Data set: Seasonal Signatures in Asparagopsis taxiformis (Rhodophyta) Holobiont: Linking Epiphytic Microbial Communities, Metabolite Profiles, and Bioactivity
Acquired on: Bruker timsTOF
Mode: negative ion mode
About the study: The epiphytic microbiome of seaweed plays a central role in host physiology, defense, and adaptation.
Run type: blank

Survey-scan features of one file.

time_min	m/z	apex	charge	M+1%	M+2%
10.97	765.5553	2.3e3	1	70	-
10.97	174.0776	2.2e3	-	-	-
10.97	253.0937	1.9e3	-	-	-
10.97	733.4355	1.9e3	-	-	-
10.97	718.6064	1.9e3	-	-	-
10.97	555.3099	1.8e3	-	-	-
10.97	721.5001	1.8e3	-	-	-
11.00	718.3154	8.0e5	1	32	6
11.00	704.2999	7.3e5	1	31	5
11.00	473.3855	2.3e5	1	36	12
11.00	509.3623	1.9e5	1	38	44
11.00	694.2711	1.6e5	1	28	35
11.00	677.5503	8.7e4	1	49	49
11.00	423.0278	4.2e4	1	10	-
11.00	239.0780	3.4e4	1	18	11
11.00	579.3578	3.0e4	1	42	18
11.00	551.3630	2.0e4	1	46	24
11.00	409.0121	1.6e4	1	11	-
11.00	935.4165	1.5e4	1	53	44
11.00	598.2755	1.3e4	1	32	-
11.00	658.2924	8.1e3	1	32	-
11.00	705.5795	7.3e3	1	51	36
11.00	597.3688	6.5e3	1	45	27
11.00	761.5782	6.2e3	1	59	-
11.00	849.5749	5.4e3	1	47	-
11.00	729.6260	4.9e3	1	56	-
11.00	701.5424	4.8e3	1	59	-
11.00	638.2880	4.7e3	-	-	-
11.00	863.5886	4.5e3	1	52	-
11.00	723.4548	4.4e3	1	66	-
11.00	525.3109	4.2e3	1	40	-
11.00	860.5042	4.2e3	1	47	37
11.00	443.1418	3.3e3	-	-	-
11.00	719.5510	3.2e3	1	54	-
11.00	157.1235	3.1e3	-	-	-
11.00	383.1750	2.9e3	-	-	-
11.00	839.5460	2.9e3	1	64	48
11.00	710.2653	2.7e3	-	-	-
11.00	536.3827	2.6e3	-	-	-
11.00	870.5317	2.5e3	1	56	-
11.00	825.5322	2.5e3	-	-	-
11.00	797.5535	2.3e3	-	-	-
11.00	874.5203	2.2e3	1	62	-
11.00	723.4979	2.2e3	-	-	-
11.00	867.5426	2.1e3	-	-	-
11.00	411.1698	2.0e3	-	-	-
11.00	734.6066	1.9e3	-	-	-
11.00	601.3553	1.8e3	-	-	-
11.00	126.9222	1.7e3	-	-	-
11.00	773.6330	1.7e3	-	-	-
11.00	713.4256	1.7e3	-	-	-
11.00	486.2734	1.6e3	-	-	-
11.00	680.3172	1.6e3	-	-	-
11.00	705.5091	1.6e3	-	-	-
11.03	773.5427	1.7e5	1	45	13
11.03	787.5583	1.3e5	1	46	13
11.03	763.5140	4.6e4	1	43	43
11.03	618.4849	3.9e4	-	-	-
11.03	727.5370	1.9e4	1	45	13
11.03	821.5422	1.7e4	1	56	-
11.03	621.3533	1.5e4	1	39	98
11.03	835.5578	1.4e4	1	49	-
11.03	821.6466	9.2e3	1	64	58
11.03	811.5140	5.6e3	1	50	-
11.03	549.3838	4.5e3	-	-	-
11.03	515.2819	3.6e3	-	-	-
11.03	884.5487	3.3e3	-	-	-
11.03	479.3054	3.1e3	-	-	-
11.03	856.5095	3.1e3	1	64	62
11.03	731.4370	2.8e3	-	-	-
11.03	121.0298	2.7e3	-	-	-
11.03	288.7788	2.4e3	-	-	-
11.03	455.2719	2.4e3	-	-	-
11.03	820.5345	2.3e3	-	-	-
11.03	718.5751	2.0e3	2	73	-
11.03	669.6047	2.0e3	-	-	-
11.03	790.5357	1.9e3	-	-	-
11.03	680.4771	1.8e3	-	-	-
11.03	717.5732	1.8e3	-	-	-
11.03	237.0990	1.7e3	-	-	-
11.03	425.1858	1.6e3	-	-	-
11.03	102.9570	1.6e3	-	-	-
11.03	171.1028	1.6e3	-	-	-
11.06	648.3118	1.1e4	1	32	-
11.06	668.3194	7.4e3	1	38	-
11.06	662.3284	6.1e3	1	36	-
11.06	716.6112	4.4e3	1	49	-
11.06	746.3474	2.8e3	-	-	-
11.06	682.3336	2.6e3	-	-	-
11.06	363.1852	1.9e3	-	-	-
11.06	365.2187	1.9e3	-	-	-
11.06	738.4734	1.8e3	-	-	-
11.09	380.7145	5.7e3	-	-	-
11.09	127.0015	5.4e3	-	-	-
11.09	866.5375	3.2e3	-	-	-
11.09	615.3619	2.1e3	-	-	-
11.09	880.5536	1.8e3	-	-	-
11.09	469.2864	1.7e3	-	-	-
11.09	953.4190	1.6e3	-	-	-
11.09	591.4307	1.6e3	-	-	-
11.09	977.4620	1.6e3	-	-	-
11.12	311.2967	7.9e3	-	-	-
11.12	963.4466	2.1e3	1	50	-
11.13	126.9051	1.7e5	-	-	-
11.13	715.6097	8.1e3	-	-	-
11.13	141.0172	3.4e3	-	-	-
11.13	172.9107	3.1e3	-	-	-
11.13	763.5785	3.1e3	-	-	-
11.13	232.9252	2.1e3	-	-	-
11.13	199.1706	1.7e3	-	-	-
11.13	736.5295	1.6e3	-	-	-
11.15	815.5890	6.1e3	1	51	-
11.15	393.3746	2.4e3	-	-	-
11.15	144.9649	2.2e3	-	-	-
11.17	487.2689	2.1e3	-	-	-
11.17	792.5469	1.5e3	-	-	-
11.19	434.3091	2.5e4	1	26	-
11.19	644.5480	5.4e3	1	39	-
11.19	299.0449	3.0e3	-	-	-
11.19	337.3123	2.2e3	-	-	-
11.19	196.8430	1.7e3	-	-	-
11.19	418.3436	1.6e3	-	-	-
11.21	598.5422	1.1e4	1	37	-
11.21	801.5739	7.6e3	1	50	16
11.21	634.5189	6.4e3	1	43	39
11.21	343.0202	3.4e3	-	-	-
11.21	658.5640	2.4e3	-	-	-
11.21	292.8927	2.0e3	-	-	-
11.23	791.5423	3.1e3	-	-	-
11.23	302.9876	1.6e3	-	-	-
11.24	320.9991	2.8e3	-	-	-
11.24	591.4633	1.8e3	-	-	-
11.34	353.3432	1.5e4	1	28	-
11.36	282.2806	2.0e4	1	20	-
11.36	672.2741	3.8e3	-	-	-
11.36	789.5296	2.0e3	-	-	-
11.38	686.3091	1.1e5	1	33	6
11.38	676.2796	1.4e4	1	29	34
11.38	799.5573	3.3e3	1	51	-
11.38	476.2758	2.3e3	-	-	-
11.38	517.2910	1.8e3	-	-	-
11.38	391.0213	1.6e3	-	-	-
11.41	700.3246	3.9e4	1	32	5
11.41	496.2820	2.0e3	-	-	-
11.41	298.2391	2.0e3	-	-	-
11.43	813.5738	2.2e3	-	-	-
11.43	703.2985	1.6e3	-	-	-
11.45	529.4630	2.5e3	-	-	-
11.52	100.9337	3.1e3	-	-	-
11.57	234.9206	2.1e3	-	-	-
11.59	154.9475	5.0e3	-	-	-
11.59	172.9582	4.8e3	-	-	-
11.59	314.8938	2.3e3	-	-	-
11.59	150.8869	1.6e3	-	-	-
11.61	237.9158	6.5e3	-	-	-
11.61	174.9539	2.2e3	-	-	-
11.61	156.9434	1.9e3	-	-	-
11.63	236.9162	3.7e4	-	-	-
11.65	184.8635	2.1e3	-	-	-
11.67	240.9081	4.9e3	-	-	-
11.67	376.8562	3.9e3	-	-	-
11.67	100.9679	2.2e3	-	-	-
11.67	525.2113	1.9e3	-	-	-
11.67	380.8473	1.7e3	-	-	-
11.69	178.9451	7.2e3	-	-	-
11.69	318.8852	6.4e3	-	-	-
11.69	239.9120	3.1e3	-	-	-
11.69	320.8810	2.6e3	-	-	-
11.69	298.8792	2.6e3	-	-	-
11.69	316.8894	2.5e3	-	-	-
11.69	300.8748	2.0e3	-	-	-
11.69	290.9038	1.9e3	-	-	-
11.69	374.8603	1.9e3	-	-	-
11.69	256.9228	1.6e3	-	-	-
11.70	238.9122	2.0e4	-	-	-
11.70	378.8517	3.6e3	-	-	-
11.70	158.9387	3.3e3	-	-	-
11.70	136.8917	2.7e3	-	-	-
11.70	303.0364	1.6e3	-	-	-
11.72	134.8946	7.0e3	-	-	-
11.72	276.8752	5.0e3	-	-	-
11.72	180.9408	4.1e3	-	-	-
11.72	200.8919	1.8e3	-	-	-
11.74	176.9494	4.6e3	-	-	-
11.79	134.9732	2.4e3	-	-	-
11.81	119.9470	3.0e3	-	-	-
11.81	304.8581	1.9e3	-	-	-
11.81	196.9026	1.7e3	-	-	-
11.82	156.9550	1.7e3	-	-	-
11.84	246.8983	5.2e3	-	-	-
11.84	286.8910	5.0e3	-	-	-
11.88	180.9265	2.7e3	-	-	-
11.88	116.9725	2.4e3	-	-	-
11.88	410.8225	1.5e3	-	-	-
11.90	354.8607	2.0e3	-	-	-
11.90	288.8886	1.8e3	-	-	-
11.92	352.8624	6.7e3	-	-	-
11.92	354.8577	2.3e3	-	-	-
11.94	118.9518	6.7e3	-	-	-
11.94	248.8953	1.7e3	-	-	-
